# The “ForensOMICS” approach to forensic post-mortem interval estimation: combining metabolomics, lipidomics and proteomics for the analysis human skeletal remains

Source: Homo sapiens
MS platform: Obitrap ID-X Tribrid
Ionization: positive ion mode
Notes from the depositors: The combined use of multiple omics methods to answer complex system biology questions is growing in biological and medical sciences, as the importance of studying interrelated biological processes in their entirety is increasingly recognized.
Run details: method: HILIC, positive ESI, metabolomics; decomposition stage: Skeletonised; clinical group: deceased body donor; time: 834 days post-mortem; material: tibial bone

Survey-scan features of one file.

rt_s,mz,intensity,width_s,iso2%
573,479.1850,7.9e4,4,-
573,516.2524,7.8e4,3,-
573,287.1704,7.7e4,5,-
573,496.2865,7.7e4,6,-
573,146.0442,7.6e4,3,-
573,220.9338,7.6e4,53,-
573,211.1047,7.5e4,4,-
573,342.2127,7.2e4,10,-
573,605.3004,7.2e4,5,-
573,504.2530,2.0e5,5,-
573,309.1524,1.3e5,5,-
573,498.9001,9.3e4,14,-
574,189.1228,1.7e5,5,-
574,482.2706,7.9e4,5,-
574,374.2029,7.3e4,5,-
576,717.3635,1.2e5,6,-
576,398.2391,1.0e5,4,-
576,295.1368,9.3e4,5,-
576,404.1899,8.1e4,4,-
576,549.2744,9.8e4,6,-
577,579.2846,1.8e5,5,-
577,557.3036,7.7e4,4,-
578,186.1343,3.8e5,5,-
578,407.2008,3.6e5,5,-
578,168.0738,3.4e5,5,-
578,301.1974,2.4e5,4,-
578,412.2184,2.3e5,5,-
578,385.2191,2.3e5,4,-
578,468.2555,2.2e5,5,-
578,637.4663,2.0e5,7,-
578,401.2248,1.8e5,5,-
578,341.1812,1.7e5,6,-
578,556.3072,1.5e5,4,-
578,615.9547,1.3e5,17,-
578,281.1001,1.3e5,4,-
578,279.1419,1.3e5,5,-
578,115.0862,1.3e5,5,-
578,601.4375,1.2e5,2,-
578,608.3835,1.2e5,7,-
578,302.1701,1.2e5,9,-
578,593.9418,1.2e5,15,-
578,257.1600,1.2e5,4,-
578,230.1968,1.1e5,5,-
578,792.0596,1.1e5,2,-
578,243.1556,1.0e5,4,-
578,349.1826,1.0e5,3,-
578,808.4402,9.4e4,7,-
578,340.1971,9.3e4,7,-
578,653.3602,9.2e4,5,-
578,393.2093,9.2e4,4,-
578,373.2079,9.1e4,5,-
578,441.2448,8.8e4,5,-
578,813.5704,8.8e4,3,-
578,586.2941,8.7e4,2,-
578,549.9158,8.7e4,14,-
578,620.3115,8.5e4,4,-
578,481.2609,8.5e4,3,-
578,538.2970,8.5e4,5,-
578,585.3339,8.2e4,4,-
578,535.3988,7.7e4,7,-
579,173.0915,3.9e5,5,-
580,397.2187,3.9e5,5,-
580,356.2032,1.9e5,4,-
580,651.3080,1.4e5,5,-
580,722.3826,9.8e4,5,-
580,780.4332,9.2e4,3,-
580,465.2438,7.5e4,5,-
580,421.2164,2.1e5,6,-
580,399.2346,2.0e5,6,-
580,455.2605,1.8e5,5,-
580,673.2898,1.2e5,6,-
580,487.2265,1.1e5,5,-
581,477.2423,2.2e5,5,-
581,186.1230,2.1e5,4,-
581,244.2123,2.0e5,4,-
581,399.2228,1.2e5,7,-
581,300.1657,1.1e5,6,-
581,362.1792,9.9e4,7,-
581,569.3131,8.2e4,8,-
581,355.1969,2.4e5,5,-
581,322.1475,1.0e5,5,-
582,377.1792,2.3e5,5,-
582,309.1524,9.8e4,5,-
582,252.1433,7.9e4,5,-
583,328.1968,2.1e5,6,-
583,182.0893,1.9e5,5,-
583,478.2382,1.3e5,5,-
583,526.2967,1.2e5,5,32
583,548.2788,1.0e5,6,-
583,329.1809,9.5e4,8,-
583,384.2237,8.6e4,5,-
583,664.3401,7.9e4,5,-
584,126.0545,3.7e5,18,-
584,350.1792,2.1e5,8,-
584,310.1476,1.3e5,4,-
584,252.0768,1.2e5,4,-
584,632.3121,9.9e4,6,29
584,366.1743,2.5e5,6,-
584,351.1633,1.2e5,8,-
584,587.2895,9.9e4,4,-
584,602.2527,9.0e4,4,-
585,239.1107,3.4e5,9,-
585,418.2054,3.1e5,6,-
585,561.2737,1.9e5,6,-
585,336.1632,1.7e5,6,-
585,372.2714,1.2e5,4,-
585,580.2709,1.0e5,7,-
585,406.2055,7.9e4,8,-
586,173.0915,3.3e5,5,-
587,260.1596,1.9e5,4,-
587,407.2006,3.1e5,4,-
587,315.1652,2.7e5,5,-
587,581.3135,2.2e5,4,-
587,534.2629,1.9e5,4,-
587,455.3079,1.4e5,4,-
587,442.2401,1.2e5,4,-
587,329.1921,1.2e5,4,-
587,344.1920,1.2e5,8,-
587,560.2786,1.1e5,5,-
587,571.9287,1.0e5,3,-
587,652.3515,1.0e5,6,-
587,385.2190,9.6e4,5,-
587,522.2635,9.5e4,3,-
587,270.1439,9.2e4,5,-
587,512.2813,8.4e4,5,-
587,651.3545,7.4e4,6,-
588,468.2555,2.1e5,4,-
588,709.3966,8.6e4,4,-
588,539.2921,8.5e4,8,-
588,857.4549,7.6e4,5,-
588,266.1102,1.1e5,5,-
590,173.4596,1.2e5,8,-
590,323.1105,8.6e4,5,-
590,507.2544,7.8e4,6,-
591,295.1367,2.0e5,5,-
591,555.2978,1.8e5,6,-
591,392.1900,3.2e5,5,-
591,370.2080,1.8e5,5,-
591,520.2476,1.7e5,4,-
591,301.2336,1.2e5,6,-
591,253.1264,1.1e5,4,-
591,273.1548,1.0e5,8,-
591,477.2422,9.8e4,5,-
591,501.2657,9.4e4,5,-
591,363.1630,9.0e4,6,-
591,733.5161,8.4e4,7,-
591,437.2347,8.3e4,3,-
591,528.2759,8.1e4,4,-
591,254.1103,7.9e4,4,-
591,433.2395,7.8e4,4,-
591,640.3399,7.5e4,6,-
591,849.4452,7.2e4,4,-
592,498.2660,8.5e4,5,-
593,251.1107,1.3e5,3,-
593,285.2025,1.1e5,4,-
593,478.2385,7.4e4,5,-
593,393.1854,3.1e5,5,-
593,467.2601,2.7e5,5,-
593,239.1108,2.4e5,5,-
593,535.2585,2.3e5,4,-
593,336.1633,2.0e5,6,-
593,463.2269,1.9e5,8,-
593,371.2035,1.8e5,5,-
593,452.2496,1.8e5,10,-
593,568.3074,9.1e4,5,-
593,513.2769,7.5e4,6,-
593,714.3526,7.2e4,6,-
594,464.2221,2.1e5,9,-
594,285.1659,1.3e5,5,-
594,595.3231,8.9e4,6,-
594,484.2617,7.7e4,7,-
595,230.1492,1.6e5,4,-
595,299.1705,3.9e5,5,-
595,469.2396,3.7e5,4,-
595,321.1525,2.6e5,5,-
595,302.1815,2.0e5,6,-
595,449.2114,1.9e5,5,-
595,324.1634,1.9e5,8,-
595,603.2847,1.7e5,5,-
595,474.2312,1.2e5,7,-
595,553.3080,1.2e5,5,-
595,203.1133,1.2e5,5,-
595,454.2478,1.1e5,9,-
595,427.2292,1.1e5,5,-
595,441.2448,1.1e5,8,-
595,415.2296,1.0e5,6,-
595,174.4590,1.0e5,7,-
595,575.2896,9.7e4,8,-
595,198.0844,9.6e4,5,-
595,590.2897,8.2e4,10,-
595,250.1278,7.3e4,5,-
596,413.2251,1.3e5,5,-
597,566.2919,1.2e5,5,-
597,455.3083,9.0e4,5,-
598,168.0738,3.9e5,4,-
598,548.2792,9.2e4,5,-
598,549.2757,7.3e4,5,-
598,126.0545,3.6e5,12,-
598,287.2182,3.4e5,4,-
598,398.2029,2.9e5,5,-
